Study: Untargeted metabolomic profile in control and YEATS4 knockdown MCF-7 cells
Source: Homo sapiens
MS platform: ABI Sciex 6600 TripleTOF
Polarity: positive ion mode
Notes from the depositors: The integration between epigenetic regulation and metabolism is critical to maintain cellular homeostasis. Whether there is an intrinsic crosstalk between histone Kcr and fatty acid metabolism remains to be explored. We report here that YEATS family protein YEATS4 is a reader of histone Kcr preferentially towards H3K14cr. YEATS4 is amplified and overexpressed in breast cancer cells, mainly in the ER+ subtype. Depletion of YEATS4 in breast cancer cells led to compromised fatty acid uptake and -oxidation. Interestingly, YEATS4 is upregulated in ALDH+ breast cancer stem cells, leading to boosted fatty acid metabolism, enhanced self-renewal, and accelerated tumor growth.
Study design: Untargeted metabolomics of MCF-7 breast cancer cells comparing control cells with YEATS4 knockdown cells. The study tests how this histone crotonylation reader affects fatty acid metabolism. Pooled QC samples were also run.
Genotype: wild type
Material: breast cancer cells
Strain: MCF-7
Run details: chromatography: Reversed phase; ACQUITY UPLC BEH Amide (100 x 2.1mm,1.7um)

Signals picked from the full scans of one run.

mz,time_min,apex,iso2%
337.070,4.36,3.8e4,-
248.035,4.36,3.7e4,5
188.011,4.36,3.7e4,10
319.112,4.36,2.6e4,-
150.063,4.37,1.7e5,5
98.979,4.42,1.2e5,-
140.006,4.43,3.1e4,-
256.975,4.47,5.8e4,-
71.954,4.47,1.7e4,-
198.094,4.49,6.1e4,-
288.995,4.58,5.4e4,9
163.975,4.58,4.8e4,-
126.026,4.59,1.2e6,4
501.088,4.59,1.3e5,17
251.046,4.59,1.3e5,-
626.106,4.59,1.0e5,22
414.015,4.59,6.6e4,13
108.014,4.59,6.6e4,-
395.041,4.59,4.2e4,-
376.066,4.59,4.0e4,-
751.128,4.59,3.5e4,25
876.149,4.59,2.6e4,34
773.111,4.59,2.1e4,33
1018.199,4.59,1.6e4,43
345.057,4.63,1.8e4,-
182.088,4.64,6.7e5,-
305.138,4.64,5.2e5,1
136.081,4.64,5.0e5,-
165.062,4.64,4.6e5,-
123.048,4.64,1.6e5,-
119.053,4.64,9.7e4,-
147.049,4.64,8.5e4,-
91.057,4.64,4.0e4,-
95.051,4.64,2.0e4,-
280.060,4.64,2.0e4,-
401.120,4.64,1.7e4,-
113.003,4.65,3.7e4,-
268.137,4.65,2.2e4,-
187.043,4.65,2.1e4,-
72.084,4.66,3.9e5,-
118.090,4.66,2.4e5,-
285.087,4.66,7.4e4,-
130.054,4.66,5.7e4,-
349.084,4.66,3.2e4,-
84.047,4.66,1.7e4,-
297.052,4.66,1.7e4,-
241.089,4.68,9.3e4,-
219.105,4.68,5.6e4,-
229.163,4.70,9.2e4,-
241.164,4.75,1.3e5,-
407.255,4.76,6.7e4,-
204.131,4.77,5.3e6,1
145.054,4.77,7.2e4,-
85.030,4.77,3.1e4,-
262.175,4.78,6.7e4,3
188.080,4.80,1.0e5,4
309.150,4.80,8.9e4,5
116.075,4.85,1.4e6,-
70.067,4.85,6.7e5,-
269.092,4.85,8.2e4,-
384.160,4.85,6.3e4,-
214.047,4.85,3.4e4,-
368.183,4.85,2.0e4,-
189.093,4.89,4.7e4,-
198.094,4.92,1.7e4,-
191.989,5.03,2.3e4,-
176.882,5.06,6.3e5,20
234.926,5.06,2.4e5,20
136.944,5.06,2.2e5,12
332.908,5.06,1.0e5,30
290.894,5.06,6.1e4,-
372.843,5.06,4.3e4,-
192.913,5.06,4.3e4,-
470.825,5.06,3.5e4,-
330.831,5.06,3.2e4,-
568.806,5.06,2.4e4,-
528.869,5.06,1.9e4,-
292.892,5.06,1.7e4,-
274.861,5.06,1.6e4,-
94.932,5.07,3.6e4,-
693.300,5.07,3.5e4,17
232.850,5.08,1.7e4,-
314.800,5.09,3.4e4,35
120.106,5.15,2.5e4,-
124.091,5.15,2.1e4,-
516.336,5.18,2.5e4,4
161.098,5.18,2.5e4,-
116.074,5.19,7.8e4,-
70.067,5.19,3.8e4,-
117.069,5.19,2.7e4,-
131.122,5.25,5.0e4,-
114.095,5.25,4.4e4,-
417.264,5.29,1.4e5,2
187.115,5.29,7.4e4,-
170.123,5.33,4.8e4,-
110.030,5.36,3.2e4,-
86.062,5.38,2.0e4,-
351.083,5.39,5.1e4,7
203.147,5.40,8.7e4,-
90.058,5.42,2.2e5,-
263.156,5.43,8.8e4,-
170.038,5.43,2.8e4,-
154.063,5.43,2.0e4,-
132.081,5.44,3.7e6,1
247.067,5.44,8.4e4,-
114.069,5.44,3.7e4,-
173.026,5.44,2.0e4,-
120.069,5.48,3.7e5,-
74.062,5.49,2.0e5,-
102.058,5.49,1.3e5,-
247.149,5.49,4.4e4,-
188.109,5.49,3.4e4,-
305.082,5.50,1.0e5,-
327.065,5.50,3.1e4,-
164.036,5.52,4.2e5,-
162.119,5.52,3.2e5,-
352.011,5.52,5.2e4,-
387.089,5.52,3.9e4,-
268.025,5.52,3.7e4,-
246.042,5.52,2.3e4,-
357.077,5.52,2.0e4,-
328.049,5.53,8.4e4,-
134.023,5.53,4.4e4,-
184.100,5.55,1.3e5,-
298.036,5.55,4.7e4,-
125.025,5.55,1.8e4,-
492.061,5.55,1.7e4,-
574.067,5.56,2.2e4,-
266.107,5.56,1.7e4,-
187.002,5.57,9.8e5,1
433.022,5.57,5.4e5,2
538.992,5.57,3.1e5,-
456.985,5.57,2.3e5,-
578.984,5.57,3.6e4,-
755.990,5.57,3.5e4,-
732.027,5.57,2.9e4,-
544.056,5.57,2.0e4,-
568.512,5.57,1.7e4,-
473.016,5.57,1.6e4,-
269.010,5.58,2.1e6,1
515.030,5.58,5.5e5,3
292.971,5.58,3.2e5,2
597.036,5.58,3.1e5,4
620.999,5.58,2.6e5,-
703.005,5.58,2.3e5,-
104.995,5.58,2.2e5,-
679.043,5.58,2.1e5,5
374.977,5.58,1.8e5,-
785.012,5.58,1.7e5,-
351.015,5.58,1.6e5,-
761.050,5.58,1.3e5,7
867.019,5.58,1.3e5,6
843.056,5.58,1.0e5,9
726.966,5.58,1.0e5,-
644.961,5.58,9.9e4,-
808.973,5.58,9.5e4,-
949.026,5.58,9.2e4,-
890.980,5.58,6.5e4,-
925.065,5.58,6.1e4,9
579.994,5.58,5.6e4,-
568.015,5.58,5.1e4,-
972.989,5.58,4.9e4,-
1031.033,5.58,4.7e4,16
1007.073,5.58,4.4e4,10
650.022,5.58,4.0e4,-
662.000,5.58,3.9e4,-
591.975,5.58,3.5e4,-
550.972,5.58,3.5e4,-
509.968,5.58,3.4e4,-
632.979,5.58,3.3e4,-
673.984,5.58,3.1e4,-
714.986,5.58,3.1e4,-
1054.996,5.58,3.0e4,-
609.017,5.58,3.0e4,-
744.006,5.58,2.9e4,-
497.985,5.58,2.7e4,-
796.994,5.58,2.5e4,-
685.964,5.58,2.5e4,-
837.994,5.58,2.4e4,-
826.014,5.58,2.4e4,-
691.024,5.58,2.3e4,-
767.970,5.58,2.3e4,-
1113.041,5.58,2.3e4,-
521.949,5.58,2.3e4,-
1089.075,5.58,2.3e4,-
527.009,5.58,2.3e4,-
1137.000,5.58,1.9e4,24
879.001,5.58,1.9e4,-
849.980,5.58,1.9e4,-
931.983,5.58,1.9e4,-
996.949,5.58,1.9e4,-
920.006,5.58,1.8e4,-
814.037,5.58,1.8e4,-
773.030,5.58,1.7e4,-
779.953,5.58,1.7e4,-
908.023,5.58,1.7e4,-
1078.959,5.58,1.7e4,23
580.495,5.58,1.6e4,-
562.953,5.59,7.6e4,-
144.989,5.59,6.4e4,-
496.978,5.59,4.1e4,-
832.937,5.59,2.8e4,-
603.956,5.59,2.4e4,-
660.991,5.59,2.0e4,-
914.943,5.59,1.8e4,-
540.970,5.59,1.8e4,-
226.997,5.60,1.5e5,-
480.946,5.60,5.8e4,-
332.965,5.60,5.2e4,-
414.971,5.60,3.3e4,-
750.929,5.60,2.5e4,-
668.922,5.60,2.3e4,-
586.915,5.60,2.2e4,-
335.108,5.60,2.2e4,-
728.944,5.60,1.7e4,-
250.958,5.62,6.7e4,-
398.940,5.62,5.4e4,-
316.933,5.62,4.9e4,-
128.958,5.63,5.2e5,1
274.921,5.63,2.0e4,-
234.927,5.64,3.4e4,-
284.020,5.64,3.3e4,-
307.983,5.64,2.7e4,-
242.008,5.64,2.1e4,-
120.007,5.65,5.4e4,-
265.971,5.65,2.0e4,-
162.119,5.66,4.7e5,-
639.769,5.66,1.9e4,-
628.777,5.66,1.7e4,-
634.359,5.68,5.7e4,6
265.123,5.69,3.0e5,3
122.076,5.69,1.2e5,-
144.053,5.69,5.4e4,-
156.082,5.70,2.0e4,-
132.081,5.72,2.1e4,-
244.139,5.76,2.4e4,-
148.047,5.77,4.4e4,-
129.070,5.77,3.2e4,-
120.069,5.77,2.6e4,-
74.062,5.77,1.8e4,-
124.091,5.78,4.0e4,-
217.138,5.78,2.0e4,-
219.142,5.78,1.7e4,3
229.164,5.80,5.2e4,-
191.047,5.81,9.2e4,-
527.163,5.81,7.0e4,3
359.107,5.81,5.0e4,-
695.224,5.81,4.2e4,-
863.281,5.81,2.4e4,7
130.055,5.82,1.8e6,1
147.081,5.82,9.7e5,-
84.047,5.82,4.9e5,-
169.064,5.82,1.9e5,-
151.053,5.82,9.3e4,-
152.037,5.82,6.7e4,-
101.074,5.82,2.4e4,-
331.104,5.82,2.0e4,-
110.112,5.86,3.7e4,-
93.084,5.86,2.1e4,-
106.053,5.88,2.4e4,-
745.455,5.89,8.6e5,7
767.435,5.89,4.5e4,9
241.164,5.90,1.7e5,1
146.123,5.92,1.9e6,-
87.046,5.92,1.9e4,-
170.098,5.94,7.3e4,-
385.144,5.98,1.8e4,6
156.082,6.00,3.8e5,1
110.075,6.00,2.6e5,-
178.065,6.00,2.7e4,-
118.090,6.03,2.1e4,-
160.139,6.04,6.3e5,-
349.132,6.04,5.0e4,5
448.161,6.04,3.4e4,-
705.276,6.05,2.3e4,-
553.191,6.06,1.1e5,-
262.113,6.06,1.9e4,-
258.121,6.07,1.4e7,1
515.234,6.07,9.4e5,3
794.332,6.07,5.7e5,-
1051.447,6.07,1.3e5,13
772.350,6.07,8.4e4,7
810.306,6.07,4.7e4,17
665.773,6.07,3.9e4,-
257.335,6.07,2.6e4,-
277.093,6.07,1.8e4,-
523.218,6.07,1.7e4,-
104.110,6.08,2.3e5,-
537.217,6.09,8.3e5,3
284.117,6.09,3.8e4,-
554.193,6.09,2.2e4,-
221.026,6.09,1.7e4,-
280.103,6.10,5.8e5,2
362.099,6.10,8.0e4,-
361.101,6.10,1.8e4,-
296.078,6.11,1.7e5,8
226.092,6.11,2.5e4,-
734.304,6.11,2.3e4,-
113.074,6.11,2.3e4,-
159.081,6.12,1.4e5,-
176.109,6.12,6.6e4,-
477.187,6.12,2.4e4,-
349.132,6.12,2.0e4,-
448.159,6.12,1.8e4,-
198.091,6.13,5.1e4,-
124.090,6.16,2.0e4,-
134.049,6.17,3.9e4,-
158.050,6.17,2.2e4,-
216.072,6.19,4.1e5,1
238.054,6.19,1.5e5,1
431.138,6.19,1.1e5,2
198.060,6.19,6.5e4,-
375.214,6.19,2.7e4,-
453.118,6.19,2.6e4,-
195.010,6.19,2.3e4,-
254.028,6.19,2.0e4,-
156.083,6.21,3.2e5,-
110.075,6.21,2.2e5,-
148.066,6.22,1.1e6,1
130.055,6.22,8.9e5,1
84.047,6.22,5.9e5,-
102.058,6.22,1.3e5,-
333.074,6.22,2.2e4,-
786.198,6.22,2.1e4,9
721.393,6.24,2.2e4,10
198.092,6.24,2.0e4,-
290.147,6.26,2.6e4,-
262.139,6.27,2.1e4,-
308.104,6.29,6.0e6,3
179.055,6.29,3.7e5,5
330.086,6.29,2.2e5,-
291.075,6.29,2.2e4,-
233.067,6.30,9.1e4,5
615.200,6.30,4.8e4,18
162.027,6.30,4.3e4,-
666.160,6.30,4.3e4,11
116.038,6.31,1.7e4,-
346.060,6.32,6.1e4,13
134.049,6.32,4.4e4,-
405.225,6.32,3.3e4,-
331.088,6.32,2.8e4,-
745.439,6.32,1.8e4,-
365.120,6.34,6.6e4,-
384.129,6.37,2.5e4,-
242.088,6.39,3.2e4,-
361.198,6.40,3.4e5,2
170.098,6.40,2.6e4,-
417.287,6.40,1.6e4,-
401.230,6.44,6.1e4,-
415.159,6.45,1.7e4,-
377.229,6.51,2.0e4,-
429.172,6.52,5.2e4,5
245.124,6.53,5.8e5,1
389.193,6.53,2.2e4,-
391.209,6.56,2.9e4,3
351.110,6.58,3.5e4,-
331.124,6.58,2.1e4,-
347.099,6.58,1.7e4,-
447.238,6.59,4.0e4,3
458.253,6.59,2.0e4,-
231.106,6.63,1.0e5,-
227.122,6.63,4.5e4,-
333.191,6.63,3.1e4,-
960.458,6.63,1.9e4,12
213.131,6.64,2.2e4,-
385.187,6.67,1.7e4,-
666.160,6.67,1.7e4,7
229.128,6.70,3.6e5,-
306.088,6.70,2.6e4,-
1031.500,6.70,2.4e4,16
473.140,6.72,7.9e4,3
231.106,6.72,5.4e4,-
345.118,6.72,1.7e4,-
293.111,6.73,3.1e5,-
348.085,6.74,2.4e6,1
565.162,6.74,1.0e5,10
426.064,6.74,6.5e4,6
276.129,6.76,1.9e4,-
405.026,6.77,1.4e5,3
422.053,6.77,7.2e4,3
630.097,6.77,4.8e4,-
955.192,6.77,4.7e4,11
809.046,6.77,4.0e4,6
811.204,6.77,1.7e4,13
608.116,6.78,1.1e6,4
204.094,6.78,4.9e5,1
138.060,6.78,3.8e5,-
186.083,6.78,2.9e5,1
168.071,6.78,1.2e5,-
1012.138,6.78,7.9e4,11
625.141,6.78,4.5e4,5
126.058,6.78,3.6e4,-
96.046,6.78,2.7e4,-
144.070,6.79,1.1e5,-
407.183,6.80,7.8e4,4
136.066,6.83,7.5e4,-
98.987,6.83,5.1e4,-
173.027,6.83,2.9e4,-
332.576,6.84,3.3e5,-
664.147,6.85,2.9e6,4
